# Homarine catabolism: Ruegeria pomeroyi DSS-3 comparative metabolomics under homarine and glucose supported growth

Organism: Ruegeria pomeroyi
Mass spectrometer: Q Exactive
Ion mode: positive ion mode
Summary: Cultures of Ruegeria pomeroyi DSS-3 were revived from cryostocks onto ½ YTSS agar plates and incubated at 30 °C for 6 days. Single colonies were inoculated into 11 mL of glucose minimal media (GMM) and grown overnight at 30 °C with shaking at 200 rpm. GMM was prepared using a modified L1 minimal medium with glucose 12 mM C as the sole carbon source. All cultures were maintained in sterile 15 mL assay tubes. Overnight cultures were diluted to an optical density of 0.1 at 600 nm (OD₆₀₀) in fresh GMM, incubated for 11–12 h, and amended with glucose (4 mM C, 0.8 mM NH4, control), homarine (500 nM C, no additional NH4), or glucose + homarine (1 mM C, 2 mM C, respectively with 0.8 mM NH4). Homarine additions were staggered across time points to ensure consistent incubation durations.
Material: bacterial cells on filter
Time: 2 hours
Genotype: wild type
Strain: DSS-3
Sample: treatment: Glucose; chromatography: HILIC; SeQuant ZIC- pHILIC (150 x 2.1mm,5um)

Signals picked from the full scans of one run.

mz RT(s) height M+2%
403.9378 1395 2.6e4 -
77.0394 1395 1.7e4 -
168.0438 1396 6.8e4 -
123.0074 1396 3.5e4 -
225.9843 1396 1.7e4 -
272.1427 1397 4.0e4 -
259.9633 1397 2.6e4 -
140.0170 1397 2.5e4 -
199.9964 1397 1.9e4 -
283.9540 1397 1.9e4 -
289.9582 1397 1.6e4 -
434.9297 1397 1.5e4 -
239.0215 1398 1.0e5 -
241.0189 1398 4.3e4 -
138.0276 1398 2.6e4 -
175.0392 1398 1.6e4 -
244.0331 1398 1.5e4 -
140.0819 1399 8.6e4 -
164.1364 1399 1.9e4 -
498.9503 1399 1.6e4 -
171.1380 1399 1.5e4 -
168.0769 1399 1.5e4 -
95.0497 1400 1.6e5 -
314.9977 1400 4.4e4 -
60.0673 1400 2.9e4 -
497.9179 1400 1.5e4 -
169.0860 1401 1.8e4 -
172.0969 1401 1.6e4 -
144.0656 1401 1.5e4 -
141.0140 1403 1.9e4 -
142.0864 1403 1.8e4 -
329.9647 1403 1.6e4 -
94.5464 1404 4.8e4 -
124.0041 1404 4.7e4 -
92.0374 1404 3.9e4 -
226.0216 1404 3.4e4 -
232.9839 1404 2.8e4 -
184.0293 1404 1.9e4 -
198.1490 1404 1.6e4 -
238.9882 1405 3.9e4 -
